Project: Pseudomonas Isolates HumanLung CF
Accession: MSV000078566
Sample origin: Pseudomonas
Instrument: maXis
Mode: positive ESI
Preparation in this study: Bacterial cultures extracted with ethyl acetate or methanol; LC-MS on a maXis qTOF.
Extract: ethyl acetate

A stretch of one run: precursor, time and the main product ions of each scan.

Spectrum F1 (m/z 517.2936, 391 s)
300.088 (12) 301.098 (10) 313.096 (16) 327.113 (7) 341.127 (12) 355.142 (16) 383.171 (16) 385.191 (16) 411.206 (9) 481.283 (32) 482.287 (11) 499.296 (100) 500.299 (47) 501.302 (9)

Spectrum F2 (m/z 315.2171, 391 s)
120.043 (66) 128.019 (62) 158.062 (52) 171.072 (55) 175.062 (65) 175.082 (53) 183.097 (58) 196.109 (56) 267.974 (62) 268.991 (53) 295.230 (54) 313.213 (99) 313.239 (100) 313.353 (79)

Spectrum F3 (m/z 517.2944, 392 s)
300.090 (14) 301.094 (12) 313.098 (26) 327.108 (11) 341.127 (16) 355.144 (8) 383.176 (7) 401.185 (10) 425.230 (8) 481.283 (24) 482.286 (7) 499.295 (100) 500.297 (37) 501.297 (7)

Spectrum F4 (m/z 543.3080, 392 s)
300.087 (25) 313.097 (26) 329.092 (24) 340.118 (29) 384.191 (27) 409.182 (31) 411.199 (31) 423.201 (29) 437.216 (37) 439.228 (28) 498.483 (24) 507.300 (28) 525.308 (100) 526.319 (34)

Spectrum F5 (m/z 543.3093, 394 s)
183.062 (10) 299.077 (15) 300.088 (11) 301.099 (14) 312.087 (11) 313.095 (36) 383.169 (23) 411.203 (26) 423.208 (14) 498.500 (10) 507.303 (10) 525.309 (100) 526.314 (33) 541.310 (20)

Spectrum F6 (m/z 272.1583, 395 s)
147.056 (93) 158.969 (93) 164.071 (95) 170.066 (89) 186.070 (93) 187.073 (84) 191.081 (93) 192.075 (79) 196.072 (81) 201.111 (79) 242.962 (95) 248.137 (98) 263.162 (100) 270.183 (81)

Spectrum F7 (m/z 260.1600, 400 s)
100.989 (24) 152.139 (32) 162.059 (30) 174.939 (26) 175.061 (100) 176.069 (44) 177.072 (25) 179.876 (27) 186.062 (29) 188.068 (31) 194.032 (25) 200.107 (31) 218.076 (25) 258.144 (45)

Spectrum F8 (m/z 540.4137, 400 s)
284.269 (19) 313.095 (26) 314.098 (28) 325.106 (19) 329.090 (22) 340.318 (48) 383.172 (31) 410.195 (22) 411.204 (64) 437.223 (34) 498.500 (27) 523.296 (20) 525.309 (100) 526.317 (31)

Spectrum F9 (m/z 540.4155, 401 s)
283.263 (24) 313.093 (100) 314.106 (19) 338.096 (17) 340.122 (26) 340.319 (29) 411.205 (41) 437.222 (19) 451.235 (17) 480.837 (19) 498.484 (29) 507.303 (21) 525.310 (39) 526.317 (37)

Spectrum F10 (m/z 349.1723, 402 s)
143.124 (5) 176.070 (6) 205.108 (5) 215.100 (7) 263.192 (6) 265.152 (6) 283.178 (5) 306.240 (5) 310.209 (6) 329.952 (5) 331.918 (6) 347.192 (6) 347.218 (7) 349.178 (100)

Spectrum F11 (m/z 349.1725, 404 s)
151.114 (75) 156.989 (88) 157.089 (79) 160.131 (79) 218.885 (81) 230.079 (74) 232.099 (91) 275.952 (93) 297.155 (75) 306.240 (82) 309.186 (77) 318.936 (81) 319.746 (89) 342.124 (100)

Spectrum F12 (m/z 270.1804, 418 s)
48.918 (90) 156.061 (79) 157.058 (84) 159.046 (79) 159.067 (94) 161.140 (74) 162.061 (72) 172.077 (76) 185.069 (99) 200.068 (75) 219.115 (100) 223.003 (72) 254.148 (78) 267.162 (97)

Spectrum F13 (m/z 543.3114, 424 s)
300.088 (33) 313.099 (38) 329.092 (14) 339.110 (23) 383.171 (34) 409.198 (14) 411.203 (34) 437.219 (39) 438.220 (17) 451.238 (19) 507.304 (35) 508.301 (21) 525.310 (100) 526.316 (47)

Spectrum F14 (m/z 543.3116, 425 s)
300.094 (13) 313.098 (27) 383.181 (12) 411.205 (22) 412.212 (13) 423.205 (12) 437.221 (22) 451.235 (12) 465.253 (13) 507.299 (17) 525.310 (100) 526.314 (29) 540.424 (34) 541.430 (14)

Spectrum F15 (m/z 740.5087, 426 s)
247.210 (5) 260.990 (5) 265.130 (5) 483.390 (6) 553.871 (5) 603.532 (9) 609.724 (5) 683.634 (5) 686.300 (5) 691.266 (5) 737.367 (6) 737.495 (12) 738.499 (9) 740.517 (100)

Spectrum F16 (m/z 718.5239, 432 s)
95.083 (10) 99.081 (8) 221.221 (7) 240.132 (8) 240.238 (11) 282.322 (8) 340.290 (8) 386.752 (10) 518.981 (8) 526.031 (9) 577.517 (100) 578.216 (10) 578.522 (54) 579.520 (11)

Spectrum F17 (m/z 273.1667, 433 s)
93.072 (58) 139.116 (58) 150.046 (59) 153.049 (60) 158.961 (96) 165.069 (63) 171.071 (62) 172.051 (80) 175.063 (60) 179.090 (60) 199.096 (62) 237.122 (100) 271.111 (64) 271.204 (73)

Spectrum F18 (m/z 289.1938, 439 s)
117.900 (22) 129.070 (20) 146.061 (25) 158.875 (25) 160.129 (19) 161.138 (18) 175.065 (100) 186.081 (18) 188.073 (36) 189.045 (20) 217.106 (21) 230.859 (20) 287.184 (38) 289.197 (54)

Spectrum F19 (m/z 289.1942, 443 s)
98.093 (49) 146.060 (58) 158.115 (50) 160.139 (52) 175.062 (89) 186.063 (100) 189.068 (48) 200.169 (59) 204.101 (47) 250.257 (59) 254.112 (73) 271.197 (53) 273.219 (61) 287.177 (77)

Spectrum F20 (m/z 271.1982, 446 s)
131.071 (54) 150.058 (53) 151.046 (50) 157.102 (59) 159.116 (54) 164.061 (62) 171.067 (88) 176.972 (52) 196.080 (53) 201.159 (63) 229.130 (100) 229.212 (63) 230.221 (56) 263.162 (57)

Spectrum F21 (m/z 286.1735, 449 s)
154.136 (55) 158.966 (49) 160.132 (55) 175.063 (100) 177.067 (45) 188.071 (89) 202.084 (49) 202.114 (48) 204.102 (52) 227.107 (49) 258.147 (48) 261.119 (90) 271.201 (48) 284.295 (84)

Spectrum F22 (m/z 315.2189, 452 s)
92.990 (34) 133.083 (39) 189.078 (42) 197.076 (45) 204.042 (46) 228.104 (34) 232.889 (35) 257.236 (33) 270.853 (34) 275.728 (42) 297.204 (33) 301.106 (41) 313.206 (100) 313.368 (33)

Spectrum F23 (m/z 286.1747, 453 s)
110.071 (44) 130.064 (50) 131.108 (50) 146.077 (50) 175.059 (81) 182.066 (45) 188.077 (47) 191.084 (46) 218.086 (70) 236.115 (53) 244.129 (51) 249.144 (49) 258.148 (100) 264.159 (53)

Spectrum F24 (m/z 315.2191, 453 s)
103.879 (100) 158.930 (73) 167.870 (70) 175.066 (81) 186.855 (67) 187.075 (70) 188.065 (78) 190.067 (64) 225.954 (84) 231.939 (66) 267.165 (70) 295.129 (70) 299.073 (64) 311.188 (66)

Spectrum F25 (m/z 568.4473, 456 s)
285.105 (27) 301.095 (24) 311.297 (42) 315.110 (25) 327.114 (28) 329.091 (35) 341.129 (37) 368.354 (49) 411.205 (25) 450.223 (36) 535.330 (36) 551.328 (46) 553.345 (100) 568.451 (65)

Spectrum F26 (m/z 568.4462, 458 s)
300.088 (30) 311.294 (42) 313.096 (36) 314.104 (34) 315.106 (27) 368.347 (25) 437.226 (39) 451.233 (37) 465.245 (27) 535.326 (59) 551.331 (41) 553.343 (100) 554.341 (38) 568.451 (66)

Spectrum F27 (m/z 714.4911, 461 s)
97.100 (11) 214.067 (9) 223.085 (9) 239.233 (18) 282.276 (9) 283.272 (10) 299.189 (9) 313.271 (13) 551.488 (13) 558.148 (9) 577.514 (100) 578.522 (20) 711.422 (12) 712.420 (14)

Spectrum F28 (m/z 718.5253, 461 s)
123.118 (10) 135.117 (7) 155.009 (4) 282.277 (9) 339.288 (5) 348.981 (5) 464.757 (4) 577.143 (5) 577.520 (100) 577.600 (5) 578.517 (52) 579.534 (15) 580.521 (5) 718.532 (39)

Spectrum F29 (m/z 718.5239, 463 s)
123.116 (7) 180.042 (7) 204.952 (7) 208.212 (6) 221.131 (7) 265.248 (7) 308.300 (7) 322.285 (7) 541.585 (8) 577.517 (100) 578.215 (7) 578.454 (7) 578.521 (41) 579.533 (12)

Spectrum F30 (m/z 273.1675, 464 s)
120.047 (95) 156.066 (41) 158.058 (76) 158.963 (67) 159.050 (100) 160.061 (41) 171.065 (56) 180.068 (42) 192.091 (41) 199.067 (54) 215.114 (63) 238.050 (43) 271.084 (94) 271.205 (57)
